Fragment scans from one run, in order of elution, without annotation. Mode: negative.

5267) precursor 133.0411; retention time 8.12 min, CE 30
71.0126 60
72.9919 13
89.0233 8
115.0026 100

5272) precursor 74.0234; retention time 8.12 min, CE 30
74.0235 100

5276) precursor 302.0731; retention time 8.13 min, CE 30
61.9871 100

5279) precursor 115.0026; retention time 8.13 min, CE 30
71.0126 100
115.0026 13

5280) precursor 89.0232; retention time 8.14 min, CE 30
56.0440 3
59.0125 4
60.9918 6
71.0126 5
85.0354 3
89.0232 100

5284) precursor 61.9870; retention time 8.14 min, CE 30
61.9870 100

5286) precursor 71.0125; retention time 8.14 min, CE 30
54.1678 4
58.3943 4
71.0125 100

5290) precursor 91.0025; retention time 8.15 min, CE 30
58.2723 11
65.7250 11
72.9918 100

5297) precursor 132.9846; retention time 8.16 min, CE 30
71.0126 59
72.9918 12
89.0233 9
115.0026 100

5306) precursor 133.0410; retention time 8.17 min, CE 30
71.0126 54
72.9918 13
89.0232 7
115.0026 100

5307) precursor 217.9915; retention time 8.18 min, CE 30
71.0125 3
72.9919 4
115.0026 20
133.0132 100

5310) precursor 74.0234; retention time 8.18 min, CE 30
56.8179 1
74.0235 100

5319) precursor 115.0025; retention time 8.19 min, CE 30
71.0125 100
115.0031 13

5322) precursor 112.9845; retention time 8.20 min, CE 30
68.6101 71
68.9944 100
71.8720 87
73.0495 76
74.8551 84
95.5608 89

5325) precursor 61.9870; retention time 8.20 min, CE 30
61.9870 100

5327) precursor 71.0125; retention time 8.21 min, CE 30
50.3572 7
50.5073 7
51.4316 7
51.7991 6
53.0260 6
56.0839 7
57.5144 8
57.5743 7
57.8089 7
58.3277 6
58.7461 6
58.8161 7
60.0607 6
62.8462 8
63.8883 6
65.4693 6
65.5182 7
66.8689 6
67.2595 6
69.4271 7
71.0125 100

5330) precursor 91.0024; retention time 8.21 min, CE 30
73.4522 85
77.1111 83
84.6605 100
88.3542 97

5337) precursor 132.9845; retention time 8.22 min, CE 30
71.0126 65
72.9918 13
89.0230 8
115.0026 100

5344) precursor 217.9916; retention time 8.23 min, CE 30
71.0126 3
72.9920 4
115.0026 20
133.0132 100

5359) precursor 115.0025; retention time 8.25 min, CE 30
71.0126 100
115.0024 11

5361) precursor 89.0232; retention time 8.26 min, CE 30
51.6453 5
58.7640 6
59.0124 11
60.6365 5
62.6972 6
79.9915 7
89.0232 100

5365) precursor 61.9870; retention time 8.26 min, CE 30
61.9870 100

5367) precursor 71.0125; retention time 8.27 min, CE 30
71.0126 100

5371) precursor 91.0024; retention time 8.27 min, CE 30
60.5015 97
61.5718 99
72.9919 100

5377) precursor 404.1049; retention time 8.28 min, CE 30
61.9870 100

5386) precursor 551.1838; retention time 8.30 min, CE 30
85.0283 7
87.0076 4
129.0183 10
159.0289 3
209.0664 100

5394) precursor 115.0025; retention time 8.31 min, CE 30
71.0125 100
115.0028 16

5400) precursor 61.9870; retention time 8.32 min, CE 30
61.9870 100

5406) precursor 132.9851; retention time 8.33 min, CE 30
71.0126 58
72.9918 12
89.0230 8
115.0026 100

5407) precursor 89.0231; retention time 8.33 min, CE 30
56.6483 5
59.0124 9
82.1310 7
89.0232 100

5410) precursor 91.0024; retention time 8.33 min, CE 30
69.0889 90
79.8910 100

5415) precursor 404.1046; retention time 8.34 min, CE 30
61.9870 100

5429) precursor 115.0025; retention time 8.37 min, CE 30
71.0125 100
115.0024 13

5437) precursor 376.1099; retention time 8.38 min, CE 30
61.9870 100

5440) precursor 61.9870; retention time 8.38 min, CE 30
61.9870 100

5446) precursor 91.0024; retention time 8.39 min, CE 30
50.3408 99
53.2430 91
56.0951 100
57.5942 99

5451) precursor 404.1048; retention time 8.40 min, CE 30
61.9870 100

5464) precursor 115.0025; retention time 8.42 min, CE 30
71.0125 100
115.0024 12

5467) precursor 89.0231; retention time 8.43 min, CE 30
59.0125 13
69.6322 7
70.7279 8
89.0231 100

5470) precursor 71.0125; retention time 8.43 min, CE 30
50.8508 10
58.6060 12
65.3644 13
71.0125 100

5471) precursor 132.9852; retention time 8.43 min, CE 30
71.0126 58
72.9918 12
89.0230 8
115.0026 100

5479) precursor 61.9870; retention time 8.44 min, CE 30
61.9870 100

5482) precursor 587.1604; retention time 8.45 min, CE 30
78.9578 5
152.9950 30
171.0057 10
245.0432 100

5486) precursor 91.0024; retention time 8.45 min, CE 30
51.0577 73
54.9363 100
57.9636 84
64.9089 76
65.0460 84
72.0660 97
75.8842 83
78.9917 80
79.0363 89
79.9195 83
83.9407 71

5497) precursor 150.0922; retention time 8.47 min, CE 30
75.0297 2
76.0362 3
85.0474 2
87.0631 4
88.0695 7
100.0582 1
101.0423 2
103.0802 2
106.1023 10
111.0521 4
112.0585 11
113.0647 5
127.0468 2
128.0534 5
129.0597 2
130.0691 13
131.0530 8
131.0754 43
132.0594 19
132.0816 20
133.0657 7
150.0923 100

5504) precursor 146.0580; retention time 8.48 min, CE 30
74.0235 7
84.0441 7
85.0475 26
102.0742 10
110.0429 25
126.0389 5
128.0539 100
129.0379 49

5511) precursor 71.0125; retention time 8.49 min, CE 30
71.0126 100

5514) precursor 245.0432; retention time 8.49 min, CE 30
78.9578 22
152.9949 77
171.0057 35
245.0432 100

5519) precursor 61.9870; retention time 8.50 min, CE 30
61.9870 100

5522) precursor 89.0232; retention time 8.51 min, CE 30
60.9918 9
72.0079 100
89.0232 91

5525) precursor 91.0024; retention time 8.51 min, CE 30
51.0484 93
53.3654 93
54.0438 100

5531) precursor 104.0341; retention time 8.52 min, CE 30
72.0078 52
74.0235 100
104.0341 32

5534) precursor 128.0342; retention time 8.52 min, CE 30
82.0286 2
128.0343 100

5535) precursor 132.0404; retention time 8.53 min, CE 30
72.0078 32
89.0344 100

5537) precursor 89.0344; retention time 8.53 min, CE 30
72.0078 100
89.0344 21

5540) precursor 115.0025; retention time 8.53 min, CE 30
71.0126 100
72.0080 4
115.0023 11

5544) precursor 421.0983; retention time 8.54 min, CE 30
78.9578 5
152.9949 27
171.0057 10
245.0432 100

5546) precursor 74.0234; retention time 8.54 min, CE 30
72.0079 1
74.0235 100

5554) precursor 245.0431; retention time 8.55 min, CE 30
78.9578 24
152.9949 92
171.0057 42
245.0432 100

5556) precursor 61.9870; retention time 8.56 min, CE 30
61.9870 100

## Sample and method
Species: Arabidopsis thaliana
Instrument: Thermo Q Exactive HF hybrid Orbitrap
Run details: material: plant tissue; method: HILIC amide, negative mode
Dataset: Arabidopsis Nit1 knockout metabolomics
